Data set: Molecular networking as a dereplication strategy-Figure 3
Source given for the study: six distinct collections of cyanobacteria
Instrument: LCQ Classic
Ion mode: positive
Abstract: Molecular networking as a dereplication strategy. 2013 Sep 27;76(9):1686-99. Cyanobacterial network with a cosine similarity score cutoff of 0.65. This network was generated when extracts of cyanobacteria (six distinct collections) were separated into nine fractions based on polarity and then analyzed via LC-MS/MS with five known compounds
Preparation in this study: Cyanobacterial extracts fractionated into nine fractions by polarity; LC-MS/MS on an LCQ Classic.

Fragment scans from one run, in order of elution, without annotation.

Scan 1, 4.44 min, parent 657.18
peak | Product m/z | Relative
--- | --- | ---
1 | 629.09 | 10000
2 | 630.21 | 2817
3 | 657.08 | 1231
4 | 628.46 | 1212
5 | 613.03 | 664
6 | 610.82 | 515
7 | 322.67 | 312
8 | 639.28 | 251
9 | 601.37 | 245

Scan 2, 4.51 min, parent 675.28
peak | Product m/z | Relative
--- | --- | ---
1 | 675.18 | 10000
2 | 514.08 | 1359
3 | 490.85 | 1044
4 | 512.97 | 738
5 | 537.82 | 476
6 | 647.31 | 448
7 | 665.31 | 331
8 | 658.01 | 299
9 | 270.97 | 289
10 | 605.41 | 258
11 | 582.88 | 148
12 | 596.96 | 143
13 | 597.90 | 134
14 | 630.02 | 95

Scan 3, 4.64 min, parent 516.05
peak | Product m/z | Relative
--- | --- | ---
1 | 353.77 | 10000
2 | 321.74 | 8491
3 | 352.90 | 6094
4 | 457.07 | 4380
5 | 483.14 | 3870
6 | 368.67 | 3484
7 | 486.97 | 3206
8 | 466.16 | 2546
9 | 470.31 | 2194
10 | 319.77 | 2136
11 | 343.19 | 1902
12 | 278.48 | 1265
13 | 272.93 | 1254
14 | 338.43 | 1151

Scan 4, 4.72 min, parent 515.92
peak | Product m/z | Relative
--- | --- | ---
1 | 456.98 | 10000
2 | 353.66 | 2559
3 | 482.38 | 1895
4 | 364.28 | 1650
5 | 496.98 | 1533
6 | 358.09 | 1204
7 | 483.18 | 971
8 | 436.89 | 877
9 | 497.93 | 773
10 | 458.92 | 720
11 | 515.70 | 673
12 | 412.89 | 635
13 | 187.27 | 623
14 | 341.63 | 542

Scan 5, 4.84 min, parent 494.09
peak | Product m/z | Relative
--- | --- | ---
1 | 183.93 | 10000
2 | 476.13 | 7041
3 | 183.26 | 1274
4 | 400.62 | 1071
5 | 398.95 | 946
6 | 494.23 | 597
7 | 234.75 | 464
8 | 461.01 | 390
9 | 477.04 | 330

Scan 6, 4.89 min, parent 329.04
peak | Product m/z | Relative
--- | --- | ---
1 | 236.87 | 10000
2 | 254.82 | 3413
3 | 218.97 | 3086
4 | 311.06 | 1981
5 | 295.52 | 1458
6 | 276.84 | 734
7 | 305.39 | 707
8 | 108.90 | 535
9 | 294.61 | 491
10 | 134.91 | 463
11 | 110.51 | 363
12 | 291.65 | 321
13 | 184.96 | 269

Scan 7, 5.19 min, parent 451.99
peak | Product m/z | Relative
--- | --- | ---
1 | 433.89 | 10000
2 | 311.01 | 8672
3 | 390.87 | 1978
4 | 154.68 | 488
5 | 137.03 | 313
6 | 250.87 | 234
7 | 293.04 | 213

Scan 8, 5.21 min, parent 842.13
peak | Product m/z | Relative
--- | --- | ---
1 | 431.95 | 10000
2 | 572.90 | 3208
3 | 824.12 | 2698
4 | 823.02 | 1786
5 | 570.91 | 1467
6 | 571.86 | 1198
7 | 542.08 | 1113
8 | 554.64 | 762
9 | 483.11 | 757
10 | 647.60 | 667
11 | 842.45 | 588
12 | 768.10 | 552
13 | 521.01 | 482
14 | 466.10 | 440

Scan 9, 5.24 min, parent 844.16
peak | Product m/z | Relative
--- | --- | ---
1 | 825.22 | 10000
2 | 432.96 | 8740
3 | 573.82 | 7437
4 | 542.71 | 3970
5 | 433.63 | 3850
6 | 432.11 | 3589
7 | 541.72 | 3423
8 | 729.05 | 3086
9 | 556.18 | 2712
10 | 573.20 | 2664
11 | 546.16 | 2152
12 | 727.41 | 1656
13 | 826.25 | 1610
14 | 827.02 | 1467

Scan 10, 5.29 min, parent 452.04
peak | Product m/z | Relative
--- | --- | ---
1 | 433.88 | 10000
2 | 310.94 | 7778
3 | 390.90 | 2471
4 | 324.68 | 326

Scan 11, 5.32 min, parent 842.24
peak | Product m/z | Relative
--- | --- | ---
1 | 431.88 | 10000
2 | 824.16 | 9570
3 | 545.19 | 2338
4 | 572.68 | 2012
5 | 541.97 | 1304
6 | 554.71 | 1265
7 | 693.01 | 1192
8 | 670.20 | 1180
9 | 627.24 | 919
10 | 708.78 | 760
11 | 612.00 | 692
12 | 331.14 | 681
13 | 358.95 | 632
14 | 483.22 | 573

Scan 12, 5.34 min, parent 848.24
peak | Product m/z | Relative
--- | --- | ---
1 | 694.20 | 10000
2 | 848.19 | 5781
3 | 789.01 | 3704
4 | 695.17 | 1776
5 | 829.11 | 1274
6 | 830.08 | 1063
7 | 512.86 | 1017
8 | 484.66 | 936
9 | 650.26 | 883
10 | 791.43 | 873
11 | 786.90 | 717
12 | 676.13 | 701
13 | 722.20 | 680
14 | 446.67 | 605
